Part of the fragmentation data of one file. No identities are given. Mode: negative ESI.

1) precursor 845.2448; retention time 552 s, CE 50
#m/z|Abund [%]
273.0317|100
181.9766|35
271.0161|33
145.0599|32
310.9958|26
199.9634|23
116.0486|18
127.0493|17
183.9684|16
310.0119|15
255.0211|13
274.0342|12
198.9794|10
152.9737|9

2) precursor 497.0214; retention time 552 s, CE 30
#m/z|Abund [%]
287.0233|100
187.0070|59
207.0663|13
210.0772|3
269.1146|3

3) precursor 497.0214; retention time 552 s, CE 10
#m/z|Abund [%]
497.0197|100
287.0233|71
187.0070|62
479.1108|2

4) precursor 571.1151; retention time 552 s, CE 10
#m/z|Abund [%]
187.0070|100

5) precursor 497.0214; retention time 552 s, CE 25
#m/z|Abund [%]
287.0233|100
187.0071|60
269.1146|4
207.0663|3

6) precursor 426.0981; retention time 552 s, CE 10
#m/z|Abund [%]
161.9860|100
162.9899|3

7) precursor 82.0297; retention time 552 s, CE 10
#m/z|Abund [%]
82.0297|100
81.9532|2
80.9167|1

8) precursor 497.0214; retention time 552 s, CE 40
#m/z|Abund [%]
207.0663|100
287.0233|84
187.0071|67
107.0501|9
79.9572|5
210.0772|4
80.9651|3

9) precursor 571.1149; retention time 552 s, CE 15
#m/z|Abund [%]
187.0070|100

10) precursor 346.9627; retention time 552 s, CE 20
#m/z|Abund [%]
161.9858|100
82.0289|4
162.9896|3

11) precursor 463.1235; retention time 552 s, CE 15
#m/z|Abund [%]
187.0070|100
316.9652|4

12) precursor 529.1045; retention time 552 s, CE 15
#m/z|Abund [%]
187.0070|100
449.0003|12
341.0444|5
460.9718|3

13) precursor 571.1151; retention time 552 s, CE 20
#m/z|Abund [%]
187.0071|100

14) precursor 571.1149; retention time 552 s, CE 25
#m/z|Abund [%]
187.0070|100

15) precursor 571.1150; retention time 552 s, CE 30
#m/z|Abund [%]
187.0070|100
107.0501|2

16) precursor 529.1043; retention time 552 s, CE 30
#m/z|Abund [%]
187.0070|100
369.0432|8
341.0444|5
107.0501|3
189.0028|2

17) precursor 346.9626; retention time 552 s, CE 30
#m/z|Abund [%]
161.9858|100
82.0289|28
162.9896|3

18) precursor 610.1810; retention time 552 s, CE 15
#m/z|Abund [%]
187.0071|100

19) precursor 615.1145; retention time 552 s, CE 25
#m/z|Abund [%]
439.0815|100
415.0815|79
373.0708|70
351.0025|50
615.1134|46
319.0602|35
477.0818|35
375.0500|29
246.9914|27
289.0021|20
192.9807|17
440.0848|15
397.0708|14
361.0709|13

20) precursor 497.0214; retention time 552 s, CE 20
#m/z|Abund [%]
287.0233|100
187.0070|63
269.1144|3
497.0196|2

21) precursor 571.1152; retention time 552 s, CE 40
#m/z|Abund [%]
187.0070|100
107.0501|11
79.9572|5

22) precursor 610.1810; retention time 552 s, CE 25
#m/z|Abund [%]
187.0070|100

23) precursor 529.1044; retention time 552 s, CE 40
#m/z|Abund [%]
187.0070|100
369.0433|13
107.0501|12
79.9572|4
189.0027|3
297.0546|3
385.0381|2
341.0445|2

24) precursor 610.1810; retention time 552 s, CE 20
#m/z|Abund [%]
187.0070|100

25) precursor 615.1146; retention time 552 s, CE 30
#m/z|Abund [%]
439.0815|100
319.0602|78
373.0709|71
192.9807|54
415.0815|53
246.9914|46
351.0025|42
375.0499|38
289.0021|28
421.0710|28
248.9707|23
397.0708|21
226.9975|18
357.0397|16

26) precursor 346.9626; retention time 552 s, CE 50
#m/z|Abund [%]
82.0289|100
161.9858|24
77.9646|6
83.0322|4

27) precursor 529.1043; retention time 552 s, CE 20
#m/z|Abund [%]
187.0070|100
449.0003|9
341.0444|7
460.9720|2

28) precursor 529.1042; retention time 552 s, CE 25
#m/z|Abund [%]
187.0070|100
341.0443|7
369.0433|4
449.0001|4

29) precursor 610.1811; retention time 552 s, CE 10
#m/z|Abund [%]
187.0070|100
266.9641|5
375.0215|3

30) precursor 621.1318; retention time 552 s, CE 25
#m/z|Abund [%]
335.0375|100
135.0049|18
291.0476|17
197.0055|11
263.1027|10
336.0409|9
145.0605|5
153.0156|4
203.0313|3
113.0231|2

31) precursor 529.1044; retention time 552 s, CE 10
#m/z|Abund [%]
187.0070|100
449.0006|3

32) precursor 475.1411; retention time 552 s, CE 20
#m/z|Abund [%]
187.0071|100
394.9896|4
315.0327|3
287.0234|3

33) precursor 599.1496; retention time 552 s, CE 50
#m/z|Abund [%]
93.0330|100
112.0150|82
135.0048|78
145.0603|43
177.0029|32
138.9997|27
71.0123|26
219.0137|23
87.0072|15
127.0497|14
113.0196|13
231.0137|11
85.0279|10
111.0045|10

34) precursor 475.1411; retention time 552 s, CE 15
#m/z|Abund [%]
187.0070|100
394.9896|8
287.0234|2

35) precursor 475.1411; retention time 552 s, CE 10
#m/z|Abund [%]
187.0070|100
394.9896|7
287.0232|2

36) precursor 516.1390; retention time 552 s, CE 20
#m/z|Abund [%]
187.0070|100
328.1225|4
306.9370|3

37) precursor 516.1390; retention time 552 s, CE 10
#m/z|Abund [%]
187.0070|100
328.1227|2

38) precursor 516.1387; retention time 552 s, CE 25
#m/z|Abund [%]
187.0070|100
328.1226|4
306.9369|2

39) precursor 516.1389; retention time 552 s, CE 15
#m/z|Abund [%]
187.0070|100
306.9369|3
328.1227|3

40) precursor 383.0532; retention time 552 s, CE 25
#m/z|Abund [%]
96.9592|100
145.0610|48
263.1032|36
264.1068|4
337.0271|3
383.0530|2
113.0236|2
127.0503|2
146.0642|2

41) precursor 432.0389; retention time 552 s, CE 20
#m/z|Abund [%]
187.0071|100
301.0834|2
189.0028|2

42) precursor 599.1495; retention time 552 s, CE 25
#m/z|Abund [%]
335.0387|100
135.0049|28
291.0476|21
197.0055|14
145.0605|9
336.0434|8
153.0156|6
263.1028|5
219.0137|4
203.0312|4
138.9997|3
231.0140|3

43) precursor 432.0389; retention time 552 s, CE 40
#m/z|Abund [%]
187.0070|100
107.0501|23
79.9572|10
226.9696|4
80.9651|3
189.0028|3
188.0106|2

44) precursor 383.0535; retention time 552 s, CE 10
#m/z|Abund [%]
383.0533|100
96.9596|16
263.1035|13
346.0263|1
264.1072|1
347.0278|1
337.0275|1

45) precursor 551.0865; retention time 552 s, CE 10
#m/z|Abund [%]
187.0070|100
551.0843|95
287.0236|6
341.0881|5
363.0698|4
397.0038|3

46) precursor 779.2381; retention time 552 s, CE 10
#m/z|Abund [%]
779.2359|100
488.1404|44
628.1731|7
489.1443|5
308.0766|2
346.9615|2
161.9853|1
290.0871|1

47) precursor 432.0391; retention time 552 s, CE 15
#m/z|Abund [%]
187.0071|100
432.0372|17
189.0027|2

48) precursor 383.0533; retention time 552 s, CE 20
#m/z|Abund [%]
96.9592|100
263.1032|59
145.0610|23
383.0528|18
264.1067|7
346.0258|4
337.0273|4
113.0235|3
206.0451|2
347.0276|2

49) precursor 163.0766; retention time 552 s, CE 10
#m/z|Abund [%]
163.0763|100
122.0373|1

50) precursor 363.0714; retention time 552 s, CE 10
#m/z|Abund [%]
363.0701|100
187.0071|4
344.8649|1

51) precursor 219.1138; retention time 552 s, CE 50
#m/z|Abund [%]
124.0160|100
91.0548|57
79.9568|33
84.0449|31
101.0715|26
117.0340|17
123.0082|14
80.9646|12
139.0394|6
90.0343|6
125.0191|5
93.0338|4
74.0239|3
94.0290|3

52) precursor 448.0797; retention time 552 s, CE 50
#m/z|Abund [%]
82.0287|100
161.9856|55
145.0608|11
127.0502|4
77.9644|4
83.0320|3

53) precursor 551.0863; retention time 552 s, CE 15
#m/z|Abund [%]
187.0070|100
551.0844|17
341.0880|8
363.0698|6
287.0234|5

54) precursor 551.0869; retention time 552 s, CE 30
#m/z|Abund [%]
187.0070|100
287.0232|7
363.0704|5
341.0877|5
113.0243|4
107.0500|2

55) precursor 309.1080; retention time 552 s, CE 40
#m/z|Abund [%]
79.9573|100
194.0799|65
114.0196|28
200.9815|19
107.0501|18
197.1296|17
140.1080|17
212.0905|14
184.0980|13
187.0070|12
206.0799|10
130.0873|10
247.1067|7
250.0700|7

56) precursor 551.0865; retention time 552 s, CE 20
#m/z|Abund [%]
187.0070|100
341.0880|9
363.0704|6
287.0232|3
551.0840|3

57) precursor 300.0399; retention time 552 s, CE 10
#m/z|Abund [%]
300.0394|100
263.1035|8
198.9914|1
264.1069|1
138.9701|1
283.0181|1

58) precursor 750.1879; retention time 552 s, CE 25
#m/z|Abund [%]
187.0070|100
330.0294|3

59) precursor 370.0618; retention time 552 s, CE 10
#m/z|Abund [%]
370.0606|100
255.0988|1

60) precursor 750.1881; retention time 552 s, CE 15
#m/z|Abund [%]
187.0071|100

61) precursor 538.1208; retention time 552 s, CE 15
#m/z|Abund [%]
538.1190|100
187.0070|68
328.1226|53
358.9755|4
458.0443|3
404.9971|2
397.0035|2
459.0417|2

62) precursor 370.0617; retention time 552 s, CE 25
#m/z|Abund [%]
370.0607|100
216.9814|72
137.0244|16
290.1037|6
164.9176|4
157.0983|2
113.0243|2
240.9613|2

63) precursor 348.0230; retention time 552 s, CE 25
#m/z|Abund [%]
162.0229|100
348.0218|46
218.9792|22
160.8420|7
241.9801|3
244.0614|3
311.9370|3
304.0322|2
187.0070|2
84.0453|2

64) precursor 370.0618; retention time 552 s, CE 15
#m/z|Abund [%]
370.0606|100
216.9814|3
113.0243|1
255.0992|1

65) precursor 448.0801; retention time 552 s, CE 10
#m/z|Abund [%]
448.0796|100
161.9860|61
263.1033|3
162.9898|1

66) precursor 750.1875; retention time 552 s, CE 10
#m/z|Abund [%]
187.0071|100

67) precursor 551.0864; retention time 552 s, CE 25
#m/z|Abund [%]
187.0070|100
341.0879|7
287.0233|6
363.0709|6
113.0243|3

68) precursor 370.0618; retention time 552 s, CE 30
#m/z|Abund [%]
216.9814|100
370.0608|46
137.0244|43
164.9176|6
290.1038|6
157.0983|2

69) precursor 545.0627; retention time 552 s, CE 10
#m/z|Abund [%]
545.0607|100
187.0068|14
369.0285|11
397.0032|4
465.1046|2

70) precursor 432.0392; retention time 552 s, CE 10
#m/z|Abund [%]
432.0373|100
187.0071|97

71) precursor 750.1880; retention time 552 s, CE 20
#m/z|Abund [%]
187.0071|100

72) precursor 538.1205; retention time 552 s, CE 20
#m/z|Abund [%]
187.0070|100
328.1226|97
538.1190|32
404.9969|4
358.9759|4
189.0027|4
378.0879|3
188.0105|2
458.0452|2

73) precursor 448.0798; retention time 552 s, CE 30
#m/z|Abund [%]
161.9857|100
82.0288|15
145.0609|7
162.9894|3
263.1030|2

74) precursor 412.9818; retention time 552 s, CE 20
#m/z|Abund [%]
236.9490|100
274.9495|86
116.9275|83
256.9389|48
412.9810|39
154.9432|36
142.9432|19
100.9325|16
212.9488|13
96.9591|12
237.9502|12
170.9382|12
194.9382|12
220.9539|12

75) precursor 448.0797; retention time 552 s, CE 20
#m/z|Abund [%]
161.9856|100
263.1030|5
82.0288|3
162.9895|3
448.0794|3

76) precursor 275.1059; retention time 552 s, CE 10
#m/z|Abund [%]
275.1053|100
231.1143|1
229.8739|1

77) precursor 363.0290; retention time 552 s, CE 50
#m/z|Abund [%]
100.9327|100
116.9276|27
82.0289|26
99.9249|20
126.0188|9
101.9328|8
127.9436|7
84.9378|7
111.9487|5
96.9592|5
85.0286|5
115.9436|5
75.0078|4
164.9754|4

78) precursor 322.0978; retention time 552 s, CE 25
#m/z|Abund [%]
322.0968|100
187.0070|14
198.9619|3
242.9646|2
243.0256|2
275.9602|1
174.9559|1
295.0456|1
188.0103|1
113.0241|1

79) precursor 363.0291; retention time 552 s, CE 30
#m/z|Abund [%]
100.9328|100
126.0188|45
82.0290|19
116.9277|18
273.0329|13
209.9494|12
283.0177|9
101.9329|8
182.9859|7
299.0126|7
195.9701|7
301.0282|7
180.9704|7
181.9544|7

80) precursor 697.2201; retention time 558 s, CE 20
#m/z|Abund [%]
404.1429|100
263.1025|21
405.1460|12
430.1223|11
301.0655|8
144.0287|6
433.1078|4
118.0494|4
411.1258|2

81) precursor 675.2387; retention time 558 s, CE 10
#m/z|Abund [%]
411.1266|100
263.1032|12
412.1296|12
144.0293|8

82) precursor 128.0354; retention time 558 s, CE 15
#m/z|Abund [%]
128.0352|100
84.0453|1

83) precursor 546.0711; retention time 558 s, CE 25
#m/z|Abund [%]
187.0070|100

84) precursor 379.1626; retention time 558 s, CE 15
#m/z|Abund [%]
379.1609|100
299.0604|9
187.0070|6
270.9597|5
315.1751|2
311.0090|2
113.0243|2
298.9613|1
175.0248|1
174.9560|1
299.9611|1
300.0640|1
242.9434|1
193.0353|1

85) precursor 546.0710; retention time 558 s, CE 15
#m/z|Abund [%]
187.0070|100
546.0647|3

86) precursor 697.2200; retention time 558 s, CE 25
#m/z|Abund [%]
263.1025|100
404.1429|94
301.0655|17
144.0287|15
405.1461|11
118.0494|11
145.0603|9
430.1223|9
264.1060|8
417.9741|3
100.0024|3
433.1071|3

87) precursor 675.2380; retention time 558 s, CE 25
#m/z|Abund [%]
118.0495|100
144.0288|89
263.1027|48
145.0604|24
100.0025|22
411.1261|11
264.1062|4
74.0232|3
145.0321|3
119.0528|3
160.0251|3
417.9737|2

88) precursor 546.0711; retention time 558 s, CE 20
#m/z|Abund [%]
187.0070|100

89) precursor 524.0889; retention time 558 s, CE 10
#m/z|Abund [%]
187.0070|100

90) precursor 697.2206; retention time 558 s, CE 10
#m/z|Abund [%]
404.1434|100
697.2197|32
430.1229|11
405.1465|11
433.1084|4
411.1263|3

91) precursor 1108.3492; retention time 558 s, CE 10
#m/z|Abund [%]
580.1252|100
844.2366|29
581.1282|16
845.2395|8

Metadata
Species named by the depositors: Homo sapiens
Dataset: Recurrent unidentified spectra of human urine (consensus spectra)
